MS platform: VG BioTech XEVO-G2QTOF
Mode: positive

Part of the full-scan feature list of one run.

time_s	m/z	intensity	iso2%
290	1247.567	1.0e3	31
290	1152.470	1.0e3	-
290	545.243	6.2e2	-
290	269.191	5.6e2	-
290	125.096	8.7e2	-
290	281.154	8.6e2	-
290	460.322	7.1e2	-
290	1127.512	5.6e2	-
290	588.263	1.8e3	-
290	612.294	1.2e3	-
290	1126.544	8.4e2	-
290	564.246	6.1e2	-
290	1081.484	1.3e3	-
290	627.293	1.1e3	-
290	645.369	7.4e2	-
290	970.467	6.8e2	-
290	317.175	6.7e2	-
290	122.027	1.4e3	-
290	825.430	1.2e3	-
290	575.291	1.2e3	-
290	1127.005	7.0e2	-
290	251.179	6.2e2	-
290	725.304	1.8e3	-
290	591.282	1.1e3	-
290	1127.025	9.2e2	-
290	1152.444	7.7e2	-
290	737.337	5.8e2	-
290	339.108	1.6e3	-
290	622.272	6.9e2	-
290	1348.585	5.7e2	-
290	563.250	1.8e3	-
290	424.292	1.2e3	-
290	726.301	6.1e2	-
291	495.163	1.4e3	-
291	309.220	1.1e3	-
291	1262.660	9.4e2	-
291	575.301	6.9e2	-
291	556.271	6.1e2	-
291	441.203	7.2e2	-
291	125.096	7.5e2	-
291	789.312	6.6e2	-
291	551.231	6.5e2	-
291	739.331	6.2e2	-
291	345.243	1.8e3	-
291	621.366	1.7e3	-
291	309.224	9.8e2	-
291	585.344	9.8e2	-
291	328.236	9.1e2	-
291	457.295	8.1e2	-
291	575.290	9.3e2	-
291	1080.501	7.4e2	-
291	187.061	6.9e2	-
291	442.304	1.8e3	-
291	604.353	1.2e3	-
291	487.270	6.5e2	-
291	432.217	5.7e2	-
291	591.276	5.7e2	-
292	626.275	8.3e2	-
292	1050.496	7.5e2	-
292	137.096	7.2e2	-
292	1248.663	6.2e2	-
292	299.238	5.5e2	-
292	1067.502	8.9e2	-
292	499.176	7.4e2	-
292	440.191	8.5e2	-
292	621.374	1.1e3	-
292	915.432	7.2e2	-
292	1249.680	5.8e2	-
292	498.184	1.6e3	-
292	481.205	7.7e2	-
292	641.253	6.9e2	-
293	109.101	1.6e3	-
293	1082.530	9.2e2	-
293	441.211	1.4e3	-
293	1070.546	9.3e2	-
293	955.402	8.2e2	-
293	1082.511	1.1e3	-
293	621.357	8.4e2	-
293	939.409	6.4e2	-
293	970.355	5.7e2	-
293	640.281	8.1e2	-
293	641.277	6.5e2	-
293	426.311	6.2e2	-
293	432.225	6.0e2	-
293	420.186	5.8e2	-
293	1066.504	1.2e3	-
293	235.171	7.7e2	-
293	665.307	6.2e2	-
293	589.266	8.1e2	-
294	918.427	6.0e2	-
294	443.317	1.1e3	-
294	785.438	7.2e2	-
294	213.176	7.1e2	-
294	467.249	6.1e2	-
294	623.277	9.6e2	-
294	788.304	8.1e2	-
294	424.297	7.2e2	-
294	426.317	5.7e2	-
294	421.181	5.6e2	-
294	301.181	1.2e3	-
